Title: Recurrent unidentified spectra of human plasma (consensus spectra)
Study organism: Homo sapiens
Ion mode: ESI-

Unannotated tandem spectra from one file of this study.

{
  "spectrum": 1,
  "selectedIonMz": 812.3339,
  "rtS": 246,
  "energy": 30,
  "peakList": [[340.0939, 100], [418.1843, 40], [435.2109, 37], [341.0973, 10], [246.1361, 10], [400.1741, 9], [436.2151, 4], [417.2005, 4], [419.1866, 4], [296.1044, 4], [776.3122, 3], [281.1254, 3]]
}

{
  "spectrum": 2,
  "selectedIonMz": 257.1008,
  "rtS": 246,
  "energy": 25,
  "peakList": [[117.0556, 100], [116.9285, 6], [118.0590, 5], [71.0503, 3]]
}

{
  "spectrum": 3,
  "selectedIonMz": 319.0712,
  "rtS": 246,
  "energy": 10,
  "peakList": [[319.0704, 100], [300.9328, 1], [185.0425, 1]]
}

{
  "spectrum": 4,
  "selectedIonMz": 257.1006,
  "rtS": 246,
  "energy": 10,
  "peakList": [[257.1001, 100], [117.0554, 32], [116.9282, 5], [213.9934, 2], [118.0587, 1]]
}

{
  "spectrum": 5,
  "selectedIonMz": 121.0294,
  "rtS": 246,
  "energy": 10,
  "peakList": [[121.0292, 100], [120.0449, 1], [120.8973, 1], [120.9375, 1], [120.0557, 1], [119.9070, 1]]
}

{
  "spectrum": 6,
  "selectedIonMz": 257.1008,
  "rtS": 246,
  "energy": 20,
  "peakList": [[117.0556, 100], [257.1004, 13], [116.9285, 6], [118.0589, 4]]
}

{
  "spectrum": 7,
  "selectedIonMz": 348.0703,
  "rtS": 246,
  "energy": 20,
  "peakList": [[348.0699, 100], [192.0666, 2], [172.0380, 2], [150.0561, 1], [288.0489, 1], [113.0246, 1], [330.0593, 1], [149.0481, 1], [286.0697, 1], [135.0063, 1], [190.0508, 1], [244.0590, 1], [153.0169, 1], [197.0067, 1]]
}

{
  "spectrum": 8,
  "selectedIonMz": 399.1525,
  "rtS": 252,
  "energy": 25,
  "peakList": [[117.0555, 100], [118.0587, 4]]
}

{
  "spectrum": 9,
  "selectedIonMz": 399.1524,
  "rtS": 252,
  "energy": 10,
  "peakList": [[117.0555, 100], [399.1517, 5], [118.0587, 3]]
}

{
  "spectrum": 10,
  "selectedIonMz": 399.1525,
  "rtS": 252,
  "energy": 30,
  "peakList": [[117.0555, 100], [71.0500, 4], [118.0588, 4]]
}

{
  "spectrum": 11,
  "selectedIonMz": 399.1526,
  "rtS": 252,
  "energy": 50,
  "peakList": [[117.0556, 100], [71.0502, 23], [118.0588, 4]]
}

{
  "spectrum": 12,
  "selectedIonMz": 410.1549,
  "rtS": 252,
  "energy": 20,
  "peakList": [[410.1540, 100], [279.0596, 18], [392.1431, 6], [126.9045, 4], [152.9952, 4], [263.1005, 2], [291.0372, 2], [293.0335, 2], [129.0550, 1], [280.0622, 1]]
}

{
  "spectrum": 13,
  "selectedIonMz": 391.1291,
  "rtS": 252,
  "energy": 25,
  "peakList": [[391.1283, 100], [291.0761, 34], [273.0652, 9], [117.0559, 9], [257.1005, 6], [289.0604, 6], [271.0504, 4], [292.0789, 3], [255.2327, 2], [344.9592, 2], [174.9559, 2]]
}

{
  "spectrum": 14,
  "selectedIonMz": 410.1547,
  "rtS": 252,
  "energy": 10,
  "peakList": [[410.1538, 100], [126.9045, 3], [291.0377, 2], [293.0331, 1], [129.0554, 1]]
}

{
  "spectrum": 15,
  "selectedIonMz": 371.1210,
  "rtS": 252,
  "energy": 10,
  "peakList": [[89.0240, 100], [371.1195, 6]]
}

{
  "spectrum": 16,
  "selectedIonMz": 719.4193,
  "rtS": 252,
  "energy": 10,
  "peakList": [[719.4180, 100]]
}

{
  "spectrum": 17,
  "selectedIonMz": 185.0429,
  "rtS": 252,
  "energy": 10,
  "peakList": [[117.0554, 100], [185.0427, 23], [116.9282, 4], [118.0587, 3]]
}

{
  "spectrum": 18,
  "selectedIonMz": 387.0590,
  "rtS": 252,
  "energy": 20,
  "peakList": [[241.1191, 100], [319.0707, 83], [128.0351, 59], [247.0134, 26], [370.1617, 12], [257.0777, 9], [352.1510, 8], [239.0668, 6], [320.0745, 5]]
}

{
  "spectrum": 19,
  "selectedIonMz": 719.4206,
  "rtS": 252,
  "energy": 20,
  "peakList": [[719.4192, 100], [96.9606, 2]]
}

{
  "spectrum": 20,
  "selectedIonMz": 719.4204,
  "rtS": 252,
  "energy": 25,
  "peakList": [[719.4189, 100], [414.2244, 3], [96.9605, 1]]
}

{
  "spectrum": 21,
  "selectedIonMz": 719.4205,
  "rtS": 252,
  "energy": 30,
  "peakList": [[719.4189, 100], [414.2249, 14], [591.3729, 6], [701.4076, 3], [304.1881, 2], [415.2286, 2], [396.2143, 1], [592.3734, 1], [96.9605, 1], [76.0123, 1]]
}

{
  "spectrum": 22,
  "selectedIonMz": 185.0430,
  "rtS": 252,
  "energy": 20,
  "peakList": [[117.0555, 100], [71.0501, 4], [116.9283, 4], [118.0588, 3]]
}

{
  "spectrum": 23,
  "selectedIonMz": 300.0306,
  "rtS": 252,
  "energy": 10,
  "peakList": [[300.0300, 100], [201.9934, 54], [183.9828, 18], [282.0196, 6], [202.9940, 5], [256.0400, 3], [231.9310, 3], [175.0138, 2], [164.9268, 2]]
}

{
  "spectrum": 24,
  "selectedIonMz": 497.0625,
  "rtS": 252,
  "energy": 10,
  "peakList": [[497.0615, 100], [453.0716, 8], [146.9822, 2], [288.0295, 2], [429.9115, 1], [360.9726, 1], [454.0753, 1], [347.0061, 1], [348.0690, 1]]
}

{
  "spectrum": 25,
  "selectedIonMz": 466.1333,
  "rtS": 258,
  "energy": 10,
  "peakList": [[348.0697, 100], [466.1322, 42], [349.0733, 12], [116.9288, 7], [257.1003, 3]]
}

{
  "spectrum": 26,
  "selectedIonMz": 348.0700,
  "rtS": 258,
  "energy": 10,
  "peakList": [[348.0694, 100]]
}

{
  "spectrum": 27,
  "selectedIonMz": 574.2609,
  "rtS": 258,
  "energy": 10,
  "peakList": [[574.2598, 100]]
}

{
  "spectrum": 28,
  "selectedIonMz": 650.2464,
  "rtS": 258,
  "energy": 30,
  "peakList": [[96.9598, 100], [281.1139, 7]]
}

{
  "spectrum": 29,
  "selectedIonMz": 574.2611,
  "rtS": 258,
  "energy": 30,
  "peakList": [[252.1463, 100], [321.1064, 41], [234.1357, 16], [574.2602, 11], [277.1166, 11], [253.1502, 8], [338.1331, 5], [274.1283, 5], [136.0513, 4], [322.1098, 4], [389.1549, 3]]
}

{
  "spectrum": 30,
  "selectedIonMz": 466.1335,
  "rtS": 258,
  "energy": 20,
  "peakList": [[348.0698, 100], [116.9288, 15], [349.0734, 12], [326.0879, 11], [113.0246, 4]]
}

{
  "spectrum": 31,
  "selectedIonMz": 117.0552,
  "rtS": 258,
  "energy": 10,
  "peakList": [[117.0553, 100], [71.0499, 22]]
}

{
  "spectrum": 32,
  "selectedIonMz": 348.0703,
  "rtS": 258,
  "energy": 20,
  "peakList": [[348.0697, 100], [192.0664, 2], [172.0379, 2], [150.0560, 2], [288.0487, 2], [113.0244, 1], [149.0481, 1], [330.0592, 1], [190.0505, 1], [286.0695, 1], [135.0062, 1], [244.0588, 1], [153.0168, 1]]
}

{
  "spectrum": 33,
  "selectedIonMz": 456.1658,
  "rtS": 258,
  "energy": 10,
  "peakList": [[96.9598, 100], [456.1649, 40], [216.9090, 17]]
}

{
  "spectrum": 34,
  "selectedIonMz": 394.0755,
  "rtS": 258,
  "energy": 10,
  "peakList": [[348.0694, 100], [349.0728, 12]]
}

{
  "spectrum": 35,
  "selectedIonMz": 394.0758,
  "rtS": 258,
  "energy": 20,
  "peakList": [[348.0698, 100], [349.0731, 12], [326.0880, 4]]
}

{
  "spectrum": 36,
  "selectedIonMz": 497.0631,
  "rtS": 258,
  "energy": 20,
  "peakList": [[453.0723, 100], [497.0621, 29], [454.0753, 18], [212.9492, 9], [381.0150, 8], [285.0069, 7], [227.9362, 6], [302.0093, 6], [348.0699, 6], [304.9991, 4], [288.0298, 4], [171.9464, 4], [361.9253, 4], [380.0075, 4], [146.9830, 3]]
}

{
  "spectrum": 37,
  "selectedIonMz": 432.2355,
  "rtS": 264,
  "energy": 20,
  "peakList": [[432.2346, 100]]
}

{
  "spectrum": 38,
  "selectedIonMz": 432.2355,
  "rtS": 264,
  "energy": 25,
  "peakList": [[432.2346, 100], [304.1876, 3], [414.2243, 3], [152.9954, 1]]
}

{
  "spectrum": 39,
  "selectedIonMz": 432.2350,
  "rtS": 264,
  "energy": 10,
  "peakList": [[432.2341, 100]]
}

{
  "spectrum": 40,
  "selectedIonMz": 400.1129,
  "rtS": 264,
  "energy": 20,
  "peakList": [[354.1068, 100], [332.1248, 63], [355.1099, 14], [112.9854, 9], [333.1282, 9], [364.0346, 8]]
}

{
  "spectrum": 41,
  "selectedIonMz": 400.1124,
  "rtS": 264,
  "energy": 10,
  "peakList": [[354.1062, 100], [332.1243, 36], [400.1119, 29], [355.1095, 14], [333.1275, 5], [112.9846, 3]]
}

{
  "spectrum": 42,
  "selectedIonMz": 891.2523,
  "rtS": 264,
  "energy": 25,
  "peakList": [[461.0911, 100], [501.0836, 21], [462.0945, 18], [483.0711, 11], [484.0799, 9], [353.0075, 6], [687.1574, 6], [485.0833, 5], [445.1194, 4], [502.0864, 3], [330.0177, 3]]
}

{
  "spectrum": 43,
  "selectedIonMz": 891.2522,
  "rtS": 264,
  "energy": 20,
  "peakList": [[461.0913, 100], [687.1613, 35], [501.0838, 30], [484.0805, 30], [462.0960, 22], [485.0831, 21], [483.0703, 12], [665.1804, 12], [688.1658, 11], [557.0929, 8], [556.0892, 7], [427.1382, 6], [429.1538, 6], [353.0076, 5], [463.1030, 5], [445.1195, 4], [502.0865, 4]]
}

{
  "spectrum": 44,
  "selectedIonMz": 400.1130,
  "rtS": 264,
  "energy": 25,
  "peakList": [[354.1069, 100], [332.1250, 62], [364.0346, 32], [355.1102, 13], [203.0826, 13], [225.0645, 11], [112.9859, 10], [333.1286, 10], [314.1146, 8], [288.1351, 5], [336.0962, 5], [259.9989, 4], [128.0353, 4], [365.0384, 3], [225.0496, 3], [185.0568, 3]]
}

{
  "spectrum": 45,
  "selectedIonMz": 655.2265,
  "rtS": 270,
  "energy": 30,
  "peakList": [[225.0646, 100], [203.0827, 52], [451.1363, 27], [429.1542, 24], [226.0682, 7], [452.1394, 4], [431.1303, 4], [430.1574, 4], [204.0864, 3]]
}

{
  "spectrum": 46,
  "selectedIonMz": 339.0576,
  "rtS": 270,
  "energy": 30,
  "peakList": [[203.0824, 100], [225.0643, 65], [112.9855, 11], [204.0861, 9], [271.0698, 6], [243.0925, 6], [226.0677, 6], [161.9048, 5], [292.9786, 5], [163.1127, 5], [245.1084, 4], [293.0519, 4]]
}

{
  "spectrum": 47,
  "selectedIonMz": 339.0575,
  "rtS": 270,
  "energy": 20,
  "peakList": [[271.0697, 100], [225.0642, 75], [203.0822, 66], [292.9783, 35], [293.0517, 26], [112.9852, 21], [272.0731, 10], [226.0675, 7], [204.0857, 6], [161.9046, 4], [293.9807, 3]]
}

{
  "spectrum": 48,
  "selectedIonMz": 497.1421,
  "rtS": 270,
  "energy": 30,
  "peakList": [[225.0645, 100], [203.0826, 82], [292.9786, 42], [271.0700, 26], [429.1541, 13], [293.0520, 11], [226.0681, 9], [161.9051, 8], [451.1364, 8], [204.0862, 7], [293.9832, 7], [295.9831, 4], [310.9891, 3], [430.1571, 3]]
}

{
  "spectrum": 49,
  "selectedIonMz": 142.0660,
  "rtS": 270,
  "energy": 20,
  "peakList": [[142.0658, 100], [141.0459, 1]]
}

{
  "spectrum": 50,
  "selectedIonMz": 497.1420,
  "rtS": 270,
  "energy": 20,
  "peakList": [[271.0700, 100], [429.1540, 79], [292.9786, 72], [451.1359, 58], [293.0520, 39], [225.0646, 36], [203.0827, 21], [293.9850, 17], [430.1572, 16], [295.9832, 13], [452.1391, 12], [272.0735, 9], [294.9895, 6], [310.9890, 6], [294.0553, 4]]
}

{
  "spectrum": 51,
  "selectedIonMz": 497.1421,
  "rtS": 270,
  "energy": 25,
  "peakList": [[225.0645, 100], [292.9785, 76], [271.0700, 73], [203.0825, 63], [429.1540, 47], [451.1360, 27], [293.0520, 25], [293.9848, 18], [295.9831, 14], [430.1573, 10], [310.9889, 9], [226.0679, 8], [272.0734, 7], [294.9895, 7], [452.1392, 6], [161.9050, 6], [204.0861, 6]]
}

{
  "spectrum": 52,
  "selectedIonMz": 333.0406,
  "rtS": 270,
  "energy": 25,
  "peakList": [[287.0349, 100], [288.0383, 9], [203.0825, 6], [259.0875, 5], [259.0400, 3], [247.0875, 3]]
}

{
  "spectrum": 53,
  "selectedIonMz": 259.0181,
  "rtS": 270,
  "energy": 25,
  "peakList": [[100.9333, 100], [241.0072, 34], [180.0663, 15], [199.0068, 11], [101.9335, 8], [111.9493, 6], [242.0089, 5], [130.0871, 4], [215.0017, 4], [155.0612, 4], [119.0499, 4], [84.9384, 3]]
}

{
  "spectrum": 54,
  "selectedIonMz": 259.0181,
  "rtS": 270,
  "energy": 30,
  "peakList": [[100.9333, 100], [180.0663, 20], [241.0072, 17], [199.0067, 9], [101.9334, 8], [119.0499, 7], [111.9493, 6], [84.9384, 4], [215.0017, 4], [130.0870, 4], [156.0691, 3], [157.0770, 3], [155.0612, 3], [130.0659, 3]]
}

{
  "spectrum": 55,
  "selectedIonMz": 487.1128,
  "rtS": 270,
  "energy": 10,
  "peakList": [[261.0405, 100], [487.1123, 70], [283.0225, 20], [262.0439, 9], [420.0616, 6], [259.9982, 4]]
}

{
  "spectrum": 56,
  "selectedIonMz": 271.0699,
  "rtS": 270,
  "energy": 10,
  "peakList": [[271.0696, 100], [203.0822, 68], [225.0641, 38], [204.0858, 6], [226.0676, 4]]
}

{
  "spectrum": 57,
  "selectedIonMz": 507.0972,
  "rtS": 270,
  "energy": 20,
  "peakList": [[461.0910, 100], [462.0939, 21], [303.0072, 20], [304.0149, 15], [305.0179, 5], [321.0178, 4], [258.0093, 3]]
}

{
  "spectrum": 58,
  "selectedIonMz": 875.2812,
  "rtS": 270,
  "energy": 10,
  "peakList": [[875.2796, 100], [671.1899, 10], [649.2078, 5], [429.1535, 4], [203.0818, 3], [261.0406, 3], [326.0871, 2], [672.1928, 1], [263.0372, 1], [430.1580, 1]]
}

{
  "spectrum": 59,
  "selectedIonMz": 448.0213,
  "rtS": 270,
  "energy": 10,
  "peakList": [[448.0209, 100], [404.0308, 38], [199.9407, 34], [316.0510, 16], [360.0409, 15], [155.9507, 10], [405.0338, 7], [258.0091, 6], [276.0198, 5], [161.9612, 3], [361.0440, 3], [317.0544, 3], [404.0057, 2], [342.0306, 2], [246.8232, 2], [345.0181, 2], [129.9714, 1], [402.9314, 1]]
}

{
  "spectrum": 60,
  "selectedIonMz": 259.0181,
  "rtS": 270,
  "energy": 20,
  "peakList": [[100.9334, 100], [241.0073, 60], [199.0068, 13], [180.0663, 10], [242.0089, 10], [101.9335, 9], [111.9493, 4], [215.0018, 4], [130.0871, 4], [155.0612, 3]]
}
